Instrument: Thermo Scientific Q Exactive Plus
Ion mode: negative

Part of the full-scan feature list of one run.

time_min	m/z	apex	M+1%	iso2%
1.27	280.0501	3.0e5	-	-
1.27	233.0780	2.9e5	-	-
1.27	725.2362	2.7e5	-	-
1.27	278.0518	2.5e5	-	-
1.27	322.1154	2.5e5	-	-
1.27	389.1318	2.4e5	-	-
1.27	187.0363	2.4e5	-	-
1.27	116.0353	2.3e5	-	-
1.27	357.1053	2.3e5	-	-
1.27	300.0842	2.2e5	-	-
1.27	304.1154	2.2e5	-	-
1.27	323.0291	2.1e5	-	-
1.27	193.0720	2.0e5	-	-
1.27	737.2365	2.0e5	-	-
1.27	329.1105	2.0e5	-	-
1.27	605.1939	2.0e5	-	-
1.27	339.0938	1.8e5	-	-
1.27	434.2262	1.8e5	-	-
1.27	274.1049	1.8e5	-	-
1.27	348.1052	1.5e5	-	-
1.27	189.0520	1.5e5	-	-
1.27	145.0144	1.3e5	-	-
1.27	330.9424	1.3e5	-	-
1.27	489.1462	1.3e5	-	-
1.27	201.0884	1.2e5	-	-
1.27	264.0551	1.1e5	-	-
1.27	461.1524	1.1e5	-	-
1.27	783.2658	1.1e5	-	-
1.27	332.9427	1.1e5	-	-
1.27	355.1252	9.7e4	-	-
1.27	112.0404	9.0e4	-	-
1.28	265.0569	1.1e6	-	-
1.28	161.0457	9.4e5	-	-
1.28	160.0617	8.9e5	-	-
1.28	87.0088	8.8e5	-	-
1.28	173.0094	8.5e5	-	-
1.28	163.0614	8.1e5	-	-
1.28	129.0194	7.3e5	-	-
1.28	119.0350	7.2e5	-	-
1.28	311.0988	6.6e5	-	-
1.28	332.1103	6.4e5	-	-
1.28	148.0440	6.0e5	-	-
1.28	473.1515	5.9e5	18	-
1.28	138.0198	5.8e5	-	-
1.28	279.0725	5.6e5	-	-
1.28	130.0511	5.5e5	-	-
1.28	235.0463	5.1e5	-	-
1.28	172.0618	4.9e5	-	-
1.28	390.1160	4.8e5	-	-
1.28	441.1252	4.6e5	-	-
1.28	204.0879	4.5e5	-	-
1.28	325.1145	4.4e5	-	-
1.28	204.0516	4.1e5	-	-
1.28	200.0567	4.0e5	-	-
1.28	237.0619	3.9e5	-	-
1.28	591.1784	3.9e5	-	-
1.28	217.0356	3.8e5	-	-
1.28	187.0726	3.8e5	-	-
1.28	159.0300	3.7e5	-	-
1.28	216.0517	3.7e5	-	-
1.28	281.0881	3.7e5	-	-
1.28	289.0679	3.7e5	-	-
1.28	242.0786	3.6e5	-	-
1.28	221.0306	3.5e5	-	-
1.28	186.0410	3.5e5	-	-
1.28	305.0884	3.3e5	-	-
1.28	415.1468	3.1e5	-	-
1.28	231.9678	3.1e5	-	-
1.28	362.1209	3.0e5	-	-
1.28	989.3592	2.8e5	-	-
1.28	491.1275	2.7e5	-	-
1.28	371.1202	2.7e5	-	-
1.28	233.0670	2.6e5	-	-
1.28	1035.3668	2.5e5	50	-
1.28	855.3114	2.5e5	-	-
1.28	201.0519	2.4e5	-	-
1.28	541.1052	2.4e5	-	-
1.28	275.0889	2.4e5	-	-
1.28	192.0338	2.4e5	-	-
1.28	457.1206	2.4e5	-	-
1.28	401.1311	2.3e5	-	-
1.28	693.2098	2.3e5	-	-
1.28	116.0718	2.2e5	-	-
1.28	531.1572	2.1e5	-	-
1.28	459.1364	2.1e5	-	-
1.28	899.3406	2.0e5	-	-
1.28	681.2091	2.0e5	-	-
1.28	219.0513	2.0e5	-	-
1.28	122.0248	2.0e5	-	-
1.28	445.1562	2.0e5	-	-
1.28	519.1573	1.9e5	-	-
1.28	249.0619	1.9e5	-	-
1.28	1151.3984	1.9e5	-	-
1.28	215.0564	1.8e5	-	-
1.28	160.0439	1.8e5	-	-
1.28	383.1206	1.8e5	-	-
1.28	261.0731	1.7e5	-	-
1.28	295.1037	1.7e5	-	-
1.28	287.0776	1.7e5	-	-
1.28	309.0831	1.7e5	-	-
